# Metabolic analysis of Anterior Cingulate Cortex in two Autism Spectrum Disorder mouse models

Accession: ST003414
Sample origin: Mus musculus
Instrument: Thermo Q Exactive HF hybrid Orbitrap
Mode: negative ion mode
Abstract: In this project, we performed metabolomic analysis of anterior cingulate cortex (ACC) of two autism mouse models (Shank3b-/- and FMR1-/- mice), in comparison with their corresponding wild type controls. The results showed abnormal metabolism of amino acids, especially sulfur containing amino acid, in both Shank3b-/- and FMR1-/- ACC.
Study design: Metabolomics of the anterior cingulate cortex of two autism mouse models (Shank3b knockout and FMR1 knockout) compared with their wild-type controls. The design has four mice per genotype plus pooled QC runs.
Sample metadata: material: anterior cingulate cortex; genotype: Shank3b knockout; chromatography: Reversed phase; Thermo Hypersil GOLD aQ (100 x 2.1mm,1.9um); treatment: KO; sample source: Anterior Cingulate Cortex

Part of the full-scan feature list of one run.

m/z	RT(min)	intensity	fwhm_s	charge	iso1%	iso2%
411.007	3.20	1.8e5	17	1	25	-
349.077	3.21	5.4e5	19	1	20	-
535.156	3.22	7.8e5	15	1	24	-
365.051	3.22	1.3e5	17	-	-	-
384.013	3.22	7.8e5	19	-	-	-
592.074	3.22	2.3e5	12	1	36	-
500.952	3.22	1.7e5	19	-	-	-
234.910	3.22	1.6e5	12	-	-	-
330.070	3.23	1.9e5	13	-	-	-
236.043	3.23	1.8e5	3	-	-	-
445.032	3.24	6.7e5	19	1	24	-
135.032	3.24	6.1e5	18	-	-	-
499.955	3.24	1.5e5	19	-	-	-
501.950	3.24	1.4e5	20	-	-	-
429.021	3.24	1.2e5	18	-	-	-
383.015	3.24	3.4e5	20	-	-	-
303.051	3.24	1.1e5	15	-	-	-
366.999	3.25	4.4e5	15	-	-	-
195.906	3.25	3.4e5	34	1	10	-
591.075	3.25	1.2e5	16	-	-	-
266.993	3.25	4.4e5	2	-	-	-
267.101	3.27	1.2e5	5	-	-	-
236.043	3.28	1.9e5	1	-	-	-
234.914	3.28	1.4e5	2	-	-	-
267.000	3.30	2.7e5	1	-	-	-
235.912	3.30	1.8e5	1	-	-	-
192.912	3.30	1.2e5	26	-	-	-
266.992	3.31	2.6e5	4	-	-	-
235.906	3.31	1.9e5	4	-	-	-
116.951	3.32	2.5e5	4	1	12	-
234.990	3.32	1.2e5	11	-	-	-
234.962	3.34	1.1e5	3	-	-	-
267.157	3.35	1.6e5	6	-	-	-
234.914	3.38	1.4e5	6	-	-	-
236.043	3.39	2.1e5	5	-	-	-
235.044	3.39	1.3e5	5	-	-	-
116.922	3.40	2.9e5	5	-	-	-
283.089	3.45	3.1e5	18	-	-	-
235.906	3.45	2.0e5	4	-	-	-
134.048	3.45	1.9e5	21	-	-	-
399.024	3.47	1.6e5	18	-	-	-
236.039	3.48	2.7e5	15	1	15	-
116.952	3.48	2.2e5	2	-	-	-
235.040	3.48	1.6e5	15	-	-	-
236.043	3.48	1.9e5	3	-	-	-
235.045	3.48	1.1e5	4	-	-	-
116.906	3.50	2.1e5	4	-	-	-
234.912	3.50	1.5e5	4	-	-	-
365.136	3.52	3.4e5	12	1	21	-
116.907	3.52	1.5e5	2	-	-	-
116.951	3.54	2.0e5	7	-	-	-
236.036	3.55	2.1e5	4	-	-	-
235.039	3.55	1.4e5	2	-	-	-
259.131	3.56	2.5e5	8	1	15	-
236.043	3.59	1.7e5	4	-	-	-
235.045	3.59	1.1e5	4	-	-	-
234.982	3.61	1.7e5	2	-	-	-
235.912	3.63	2.2e5	6	-	-	-
229.931	3.66	2.3e5	246	-	-	-
160.893	3.66	4.4e5	251	-	-	-
234.982	3.66	1.9e5	2	-	-	-
236.043	3.66	1.8e5	4	-	-	-
116.953	3.66	1.5e5	2	-	-	-
235.045	3.66	1.1e5	4	-	-	-
234.988	3.67	1.3e5	52	-	-	-
234.990	3.67	1.3e5	23	-	-	-
116.952	3.68	2.0e5	4	-	-	-
235.042	3.68	1.6e5	22	-	-	-
234.911	3.68	1.6e5	3	-	-	-
116.906	3.69	2.1e5	4	-	-	-
164.896	3.70	2.7e5	250	-	-	-
235.905	3.70	1.8e5	3	-	-	-
234.908	3.70	1.1e5	3	-	-	-
116.905	3.71	1.8e5	3	-	-	-
236.040	3.73	2.5e5	23	-	-	-
116.907	3.78	1.9e5	6	-	-	-
234.913	3.78	1.5e5	6	-	-	-
234.962	3.79	1.1e5	54	-	-	-
116.952	3.79	2.0e5	8	-	-	-
235.905	3.83	1.9e5	2	-	-	-
116.905	3.83	1.8e5	2	-	-	-
234.909	3.84	1.4e5	4	-	-	-
330.576	3.84	1.1e5	27	-	-	-
235.914	3.85	1.1e5	3	-	-	-
235.985	3.87	2.3e5	24	-	-	-
116.906	3.87	2.0e5	1	-	-	-
234.913	3.88	1.5e5	8	-	-	-
116.932	3.90	2.4e5	1	-	-	-
234.908	3.91	1.4e5	3	-	-	-
116.906	3.93	2.1e5	3	-	-	-
187.098	3.96	2.1e5	10	-	-	-
236.036	3.96	1.9e5	3	-	-	-
235.038	3.96	1.2e5	3	-	-	-
121.030	3.99	1.0e6	3	-	-	-
121.030	4.01	1.1e6	2	-	-	-
116.950	4.03	1.1e5	1	-	-	-
121.030	4.05	9.3e5	88	-	-	-
116.922	4.05	2.7e5	15	-	-	-
235.906	4.05	2.2e5	1	-	-	-
236.037	4.05	2.2e5	6	-	-	-
116.905	4.05	2.0e5	1	-	-	-
235.038	4.05	1.4e5	6	-	-	-
234.909	4.05	1.3e5	1	-	-	-
101.061	4.07	5.8e5	30	-	-	-
116.931	4.09	2.6e5	3	-	-	-
161.895	4.09	2.7e5	248	-	-	-
235.910	4.10	2.5e5	35	-	-	-
116.906	4.10	2.2e5	3	-	-	-
236.043	4.10	1.6e5	1	-	-	-
234.912	4.10	1.5e5	13	-	-	-
116.950	4.11	1.5e5	3	1	16	-
116.952	4.13	2.2e5	2	1	11	-
236.036	4.13	1.5e5	1	-	-	-
234.866	4.13	1.2e5	194	-	-	-
236.040	4.14	2.5e5	3	-	-	-
235.905	4.15	2.1e5	4	1	25	-
235.038	4.15	1.2e5	2	-	-	-
159.894	4.16	4.2e5	253	-	-	-
116.906	4.16	2.2e5	2	-	-	-
156.895	4.17	3.9e5	248	-	-	-
236.043	4.17	2.0e5	4	-	-	-
236.040	4.18	2.6e5	10	-	-	-
116.952	4.21	2.1e5	5	-	-	-
235.042	4.21	1.5e5	10	-	-	-
162.894	4.25	6.7e5	251	-	-	-
234.913	4.25	1.5e5	8	-	-	-
116.952	4.25	2.1e5	4	-	-	-
101.061	4.26	6.2e5	9	-	-	-
116.952	4.31	2.0e5	2	-	-	-
235.045	4.32	1.1e5	1	-	-	-
236.044	4.36	1.7e5	2	-	-	-
234.910	4.36	1.5e5	5	-	-	-
116.931	4.37	2.2e5	1	-	-	-
236.038	4.38	2.5e5	5	-	-	-
235.039	4.38	1.5e5	5	-	-	-
116.951	4.40	1.9e5	4	-	-	-
235.912	4.41	1.9e5	1	-	-	-
116.907	4.41	1.5e5	1	-	-	-
234.914	4.41	1.2e5	1	-	-	-
101.061	4.43	5.5e5	8	-	-	-
235.909	4.43	2.5e5	7	-	-	-
116.906	4.43	2.0e5	2	-	-	-
234.912	4.43	1.5e5	7	-	-	-
116.935	4.45	1.1e5	2	-	-	-
410.828	4.46	1.4e5	160	-	-	-
409.830	4.47	1.3e5	225	-	-	-
101.061	4.48	5.7e5	6	-	-	-
236.041	4.48	2.5e5	2	-	-	-
116.952	4.48	2.0e5	2	-	-	-
233.868	4.49	6.3e5	262	-	-	-
116.906	4.49	2.0e5	5	-	-	-
116.950	4.49	1.3e5	2	-	-	-
235.912	4.52	1.8e5	4	-	-	-
234.915	4.52	1.2e5	5	-	-	-
116.932	4.52	2.5e5	1	-	-	-
232.870	4.53	3.2e5	265	-	-	-
101.061	4.54	5.7e5	16	-	-	-
116.907	4.56	2.0e5	4	-	-	-
116.952	4.58	2.1e5	4	-	-	-
235.913	4.59	1.5e5	3	-	-	-
190.055	4.60	1.8e5	13	-	-	-
234.912	4.61	1.5e5	12	-	-	-
116.907	4.65	2.2e5	1	-	-	-
235.906	4.66	1.8e5	2	-	-	-
116.906	4.67	2.4e5	1	-	-	-
234.908	4.67	1.2e5	2	-	-	-
236.043	4.70	2.2e5	6	-	-	-
234.982	4.70	1.7e5	4	-	-	-
342.036	4.70	1.4e5	4	-	-	-
235.045	4.70	1.3e5	5	-	-	-
217.854	4.70	5.6e5	52	-	-	-
240.909	4.70	2.9e5	20	-	-	-
164.036	4.70	1.8e5	3	-	-	-
214.860	4.71	2.4e5	52	-	-	-
218.853	4.72	1.5e5	31	-	-	-
236.036	4.73	1.4e5	7	-	-	-
446.091	4.73	1.3e5	8	1	35	-
475.982	4.73	1.1e5	12	-	-	-
316.891	4.73	2.7e5	17	-	-	-
234.987	4.73	1.4e5	6	-	-	-
327.017	4.74	1.5e5	11	-	-	-
340.035	4.74	8.3e5	12	-	-	-
147.046	4.74	6.1e5	12	-	-	-
237.917	4.74	4.0e5	16	-	-	-
239.913	4.74	3.1e5	18	-	-	-
114.935	4.75	8.4e5	376	-	-	-
280.013	4.75	2.6e5	12	-	-	-
246.075	4.75	2.4e5	12	-	-	-
342.030	4.77	2.5e5	12	-	-	-
281.011	4.77	2.5e5	12	-	-	-
116.953	4.77	2.3e5	2	-	-	-
164.036	4.77	1.6e5	5	-	-	-
116.952	4.78	2.7e5	5	-	-	-
282.008	4.78	1.2e5	10	-	-	-
162.932	4.79	6.4e5	66	1	14	-
116.907	4.79	2.1e5	6	-	-	-
235.912	4.79	1.9e5	8	-	-	-
164.066	4.79	1.1e5	9	-	-	-
118.927	4.79	4.9e5	364	-	-	-
236.039	4.80	2.4e5	9	-	-	-
